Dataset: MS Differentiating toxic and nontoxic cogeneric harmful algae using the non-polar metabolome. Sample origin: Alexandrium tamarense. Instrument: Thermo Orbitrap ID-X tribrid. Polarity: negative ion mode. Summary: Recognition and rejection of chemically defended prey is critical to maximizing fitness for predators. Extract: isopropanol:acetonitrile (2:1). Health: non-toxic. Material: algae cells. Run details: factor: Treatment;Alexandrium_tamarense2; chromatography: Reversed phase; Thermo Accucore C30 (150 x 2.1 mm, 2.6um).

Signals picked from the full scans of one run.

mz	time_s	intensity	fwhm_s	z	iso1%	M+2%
637.372	113	1.2e5	6	-	-	-
1049.533	114	2.1e5	14	1	55	-
299.099	114	1.7e5	15	-	-	-
923.465	114	1.5e5	7	1	67	-
511.365	114	1.4e5	10	-	-	-
935.465	114	1.2e5	7	1	79	-
443.244	114	1.2e5	4	-	-	-
156.981	114	1.1e5	14	-	-	-
1024.735	114	1.1e5	4	-	-	-
418.263	114	1.1e5	6	-	-	-
869.548	114	5.5e5	7	1	58	24
874.605	114	3.3e5	3	1	53	-
1263.360	114	2.0e5	4	1	74	42
491.194	114	1.7e5	4	-	-	-
861.465	114	1.7e5	20	-	-	-
453.323	114	1.3e5	38	-	-	-
358.994	114	1.2e5	50	-	-	-
419.301	114	1.1e5	6	-	-	-
919.414	114	1.1e5	4	-	-	-
477.126	115	2.9e5	4	-	-	-
303.200	115	1.3e5	5	-	-	-
688.180	115	1.2e5	5	-	-	-
539.360	115	1.2e5	24	-	-	-
597.400	115	1.1e5	17	-	-	-
527.360	115	1.1e5	21	-	-	-
753.410	115	1.1e5	4	-	-	-
413.177	115	1.0e5	3	-	-	-
823.543	115	5.4e5	7	1	44	13
859.519	115	1.7e5	6	-	-	-
717.407	115	1.5e5	3	-	-	-
395.153	115	1.4e5	4	-	-	-
307.195	116	6.2e5	5	1	16	-
159.975	116	2.4e5	13	-	-	-
367.231	116	2.2e5	3	-	-	-
467.338	116	1.9e5	19	1	33	-
523.365	116	1.6e5	16	1	43	-
397.238	116	1.3e5	4	-	-	-
1293.371	116	1.3e5	4	1	118	-
381.247	116	1.3e5	2	-	-	-
1247.365	116	1.1e5	4	1	108	-
455.244	116	1.1e5	4	-	-	-
353.269	116	3.8e5	8	-	-	-
483.273	116	3.0e5	5	1	25	-
737.172	116	2.5e5	6	1	49	-
383.223	116	2.3e5	4	1	27	-
327.254	116	1.9e5	8	-	-	-
437.328	116	1.7e5	19	-	-	-
297.222	116	1.5e5	4	-	-	-
417.211	116	1.3e5	7	-	-	-
851.447	116	1.2e5	7	-	-	-
168.836	116	1.2e5	12	-	-	-
965.399	116	1.0e5	3	1	89	-
629.225	116	1.0e5	6	-	-	-
373.111	117	4.5e5	3	1	34	-
897.372	117	4.0e5	3	1	81	-
451.343	117	2.6e5	12	1	39	-
402.114	117	1.7e5	4	-	-	-
581.299	117	1.1e5	4	-	-	-
536.345	117	5.4e5	5	1	30	-
672.185	117	3.9e5	7	1	27	-
381.301	117	2.6e5	14	1	39	-
343.227	117	2.6e5	7	1	22	-
1299.541	117	2.5e5	3	1	92	44
553.376	117	1.1e5	30	-	-	-
475.346	117	1.1e5	11	-	-	-
739.394	117	1.1e5	6	1	48	-
1158.552	118	5.1e5	3	1	77	37
559.327	118	1.1e5	10	-	-	-
264.161	118	1.0e5	8	-	-	-
588.375	119	3.8e5	6	1	41	-
411.312	119	3.2e5	20	-	-	-
495.334	119	1.6e5	7	-	-	-
828.567	119	1.4e5	4	1	65	-
795.418	119	1.3e5	3	-	-	-
229.196	119	1.2e5	3	-	-	-
961.077	119	1.2e5	4	2	106	-
544.290	119	1.1e5	4	-	-	-
664.323	119	1.1e5	6	-	-	-
509.290	120	5.4e5	6	1	24	-
716.393	120	3.4e5	7	2	83	-
476.302	120	2.6e5	4	1	30	-
699.381	120	2.1e5	5	1	41	-
255.233	120	1.0e5	4	-	-	-
369.243	120	2.8e5	3	-	-	-
429.286	120	2.4e5	6	1	30	-
1091.720	120	1.6e5	5	1	62	-
648.344	120	1.4e5	4	1	31	-
1013.704	120	1.2e5	3	-	-	-
1513.099	121	4.9e5	3	1	83	47
1654.089	121	2.5e5	4	1	101	66
523.348	121	1.8e5	7	1	38	-
507.370	121	1.4e5	15	-	-	-
1795.076	121	1.2e5	3	1	153	72
629.348	121	3.4e5	6	1	40	-
381.231	121	2.0e5	5	-	-	-
1550.896	121	1.5e5	3	-	-	-
1235.718	121	1.4e5	4	2	74	-
1480.402	121	1.1e5	3	1	101	-
602.352	122	6.1e5	7	1	33	-
469.354	122	2.3e5	12	1	38	-
735.501	122	2.1e5	2	-	-	-
720.400	122	1.4e5	4	-	-	-
1551.396	122	1.4e5	3	-	-	-
990.533	122	1.3e5	2	2	87	-
213.015	122	1.1e5	9	-	-	-
692.459	122	1.1e5	5	-	-	-
747.396	122	1.0e5	6	-	-	-
333.220	122	2.6e5	5	-	-	-
759.396	122	1.5e5	3	-	-	-
537.308	122	1.1e5	4	-	-	-
1008.526	122	1.1e5	7	-	-	-
1305.711	122	1.1e5	6	2	96	-
451.251	122	1.1e5	3	-	-	-
483.370	123	4.1e5	13	1	37	-
450.359	123	1.4e5	4	-	-	-
425.252	123	1.2e5	4	-	-	-
949.480	123	1.1e5	4	-	-	-
439.343	124	4.1e5	22	1	27	-
618.385	124	3.2e5	8	1	39	-
497.386	124	2.4e5	15	-	-	-
481.354	124	1.9e5	27	1	43	-
646.417	124	1.6e5	5	-	-	-
428.302	124	1.4e5	4	-	-	-
580.339	124	1.1e5	3	-	-	-
339.290	124	5.1e5	5	1	26	-
887.481	124	2.1e5	11	-	-	-
734.185	124	1.9e5	3	1	40	-
407.317	124	1.7e5	5	-	-	-
615.332	124	1.5e5	6	-	-	-
1043.499	124	1.2e5	7	-	-	-
383.328	125	4.9e5	4	1	29	-
560.380	125	3.5e5	4	1	37	-
425.258	125	2.3e5	4	-	-	-
761.412	125	1.5e5	4	-	-	-
789.331	125	5.5e5	4	1	54	-
665.325	125	3.3e5	4	1	38	38
865.463	125	3.0e5	4	1	56	-
562.359	125	2.7e5	4	-	-	-
661.485	125	2.0e5	3	-	-	-
756.490	125	1.9e5	4	-	-	-
773.412	125	1.6e5	6	1	59	-
678.363	125	1.4e5	6	-	-	-
515.339	125	1.2e5	4	-	-	-
964.500	125	1.0e5	4	-	-	-
375.127	126	5.3e5	3	-	-	-
538.316	126	4.2e5	5	1	26	-
670.417	126	3.4e5	5	1	51	-
469.285	126	2.3e5	3	-	-	-
275.202	126	2.1e5	5	-	-	-
413.327	126	1.8e5	18	-	-	-
401.254	126	1.7e5	4	-	-	-
761.461	126	1.5e5	4	1	49	-
809.436	126	1.3e5	4	-	-	-
746.359	126	1.0e5	4	-	-	-
351.221	126	6.2e5	4	1	24	25
369.301	126	5.2e5	7	1	24	-
375.236	126	2.5e5	3	-	-	-
587.322	126	2.4e5	4	-	-	-
610.473	126	2.0e5	2	-	-	-
1269.530	126	1.5e5	6	1	124	-
701.299	126	1.4e5	4	-	-	-
1071.531	126	1.3e5	6	-	-	-
888.484	126	1.2e5	9	-	-	-
701.459	126	1.1e5	3	-	-	-
419.032	126	1.1e5	27	-	-	-
401.164	127	4.0e5	3	-	-	-
987.515	127	3.8e5	4	1	64	-
489.278	127	3.1e5	5	1	38	-
911.505	127	2.0e5	5	-	-	-
401.235	127	1.5e5	4	-	-	-
697.396	127	1.5e5	14	-	-	-
963.496	127	1.4e5	5	-	-	-
903.416	127	1.1e5	3	-	-	-
159.975	127	5.2e5	6	-	-	-
501.287	127	2.8e5	4	1	36	-
341.269	127	2.7e5	6	-	-	-
156.981	127	2.3e5	6	-	-	-
772.501	127	2.1e5	3	-	-	-
773.504	127	1.8e5	3	-	-	-
495.370	127	1.8e5	15	-	-	-
173.435	127	1.7e5	8	-	-	-
499.365	127	1.6e5	11	-	-	-
735.409	127	1.4e5	3	-	-	-
341.004	127	1.4e5	21	-	-	-
555.390	127	1.3e5	25	-	-	-
611.416	127	1.1e5	24	-	-	-
513.311	127	1.1e5	3	-	-	-
349.236	127	1.1e5	3	-	-	-
427.343	128	5.9e5	5	1	34	-
509.386	128	2.2e5	18	1	42	-
341.212	128	1.9e5	4	-	-	-
791.426	128	1.9e5	4	1	63	-
719.140	128	1.9e5	3	-	-	-
1532.024	128	1.8e5	3	-	-	-
922.554	128	1.4e5	13	-	-	-
510.268	128	1.3e5	4	-	-	-
581.405	128	1.2e5	15	-	-	-
567.390	128	1.1e5	21	-	-	-
699.412	128	1.1e5	18	-	-	-
696.433	128	1.1e5	3	-	-	-
